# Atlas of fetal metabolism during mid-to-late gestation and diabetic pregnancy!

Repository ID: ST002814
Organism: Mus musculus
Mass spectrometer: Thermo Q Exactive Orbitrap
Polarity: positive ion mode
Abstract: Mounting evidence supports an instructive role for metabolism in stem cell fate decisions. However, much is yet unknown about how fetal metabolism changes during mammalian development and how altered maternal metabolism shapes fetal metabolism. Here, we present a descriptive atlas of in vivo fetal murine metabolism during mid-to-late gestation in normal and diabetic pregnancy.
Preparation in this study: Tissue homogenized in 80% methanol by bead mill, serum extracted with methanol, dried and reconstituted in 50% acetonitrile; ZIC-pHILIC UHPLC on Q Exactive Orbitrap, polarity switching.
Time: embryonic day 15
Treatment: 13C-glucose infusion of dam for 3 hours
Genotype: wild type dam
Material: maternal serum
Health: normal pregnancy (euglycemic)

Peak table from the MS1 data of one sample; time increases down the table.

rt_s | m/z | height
610 | 212.0845 | 5.3e4
610 | 526.1659 | 4.5e4
614 | 370.0963 | 3.9e4
614 | 318.0577 | 3.2e4
614 | 166.1434 | 2.2e4
617 | 293.0645 | 2.4e5
617 | 727.1164 | 5.9e4
617 | 212.1050 | 5.4e4
617 | 721.0986 | 4.6e4
617 | 383.2157 | 3.1e4
617 | 171.1374 | 2.0e4
617 | 170.1171 | 1.7e4
620 | 309.0915 | 2.8e5
620 | 523.0839 | 1.2e5
620 | 230.9943 | 9.1e4
620 | 363.0137 | 6.7e4
620 | 230.1396 | 4.1e4
620 | 195.1222 | 2.6e4
620 | 188.1277 | 2.5e4
620 | 154.0439 | 2.4e4
620 | 316.0671 | 1.7e4
623 | 133.0275 | 2.5e5
623 | 252.9763 | 1.7e5
623 | 371.0189 | 8.3e4
623 | 429.0102 | 5.1e4
623 | 367.9693 | 4.5e4
623 | 449.0749 | 4.3e4
623 | 235.9498 | 4.0e4
623 | 388.0452 | 3.5e4
623 | 250.0164 | 3.5e4
623 | 432.0471 | 3.5e4
623 | 469.0330 | 3.1e4
623 | 224.1850 | 3.0e4
623 | 153.9566 | 2.4e4
623 | 252.1437 | 1.9e4
623 | 158.0807 | 1.8e4
627 | 137.9828 | 1.6e5
627 | 257.9310 | 5.2e4
627 | 152.1277 | 2.6e4
627 | 325.1425 | 1.5e4
630 | 142.9382 | 8.1e4
630 | 435.0277 | 7.2e4
630 | 192.0496 | 5.0e4
630 | 205.1292 | 3.3e4
630 | 262.8875 | 2.1e4
630 | 158.9121 | 2.0e4
630 | 195.0875 | 1.9e4
630 | 256.9271 | 1.6e4
633 | 198.9429 | 4.5e4
633 | 415.0310 | 2.5e4
633 | 228.1223 | 2.3e4
633 | 451.0014 | 2.2e4
636 | 292.9595 | 3.0e5
636 | 176.9609 | 9.0e4
636 | 212.0100 | 2.8e4
636 | 445.0018 | 2.7e4
636 | 315.0126 | 2.6e4
636 | 160.0965 | 2.2e4
636 | 278.9093 | 1.6e4
636 | 128.1068 | 1.1e4
636 | 244.1171 | 1.0e4
639 | 147.0284 | 1.9e5
639 | 213.0704 | 1.8e5
639 | 293.1285 | 1.3e5
639 | 175.0232 | 1.1e5
639 | 194.0372 | 1.0e5
639 | 334.9640 | 9.1e4
639 | 266.9655 | 7.4e4
639 | 308.0901 | 7.2e4
639 | 139.0022 | 6.3e4
639 | 172.1156 | 5.9e4
639 | 408.0447 | 5.9e4
639 | 268.0650 | 5.5e4
639 | 193.9875 | 4.5e4
639 | 195.0406 | 4.1e4
639 | 283.9920 | 4.0e4
639 | 409.0478 | 4.0e4
639 | 148.0317 | 4.0e4
639 | 449.9579 | 3.8e4
639 | 526.9896 | 3.1e4
639 | 240.1415 | 3.0e4
639 | 330.0083 | 2.8e4
639 | 350.9382 | 2.6e4
639 | 157.0127 | 2.6e4
639 | 136.0423 | 2.5e4
639 | 149.0351 | 2.5e4
639 | 238.0916 | 2.4e4
639 | 393.9998 | 2.3e4
639 | 269.9762 | 2.1e4
639 | 288.9480 | 2.0e4
639 | 196.0439 | 1.8e4
639 | 523.0698 | 1.5e4
639 | 139.1114 | 1.2e4
639 | 287.0023 | 1.1e4
639 | 129.0909 | 9.4e3
642 | 230.9895 | 2.1e5
642 | 218.0257 | 1.2e5
642 | 407.0418 | 1.1e5
642 | 129.0180 | 5.1e4
642 | 429.0233 | 3.7e4
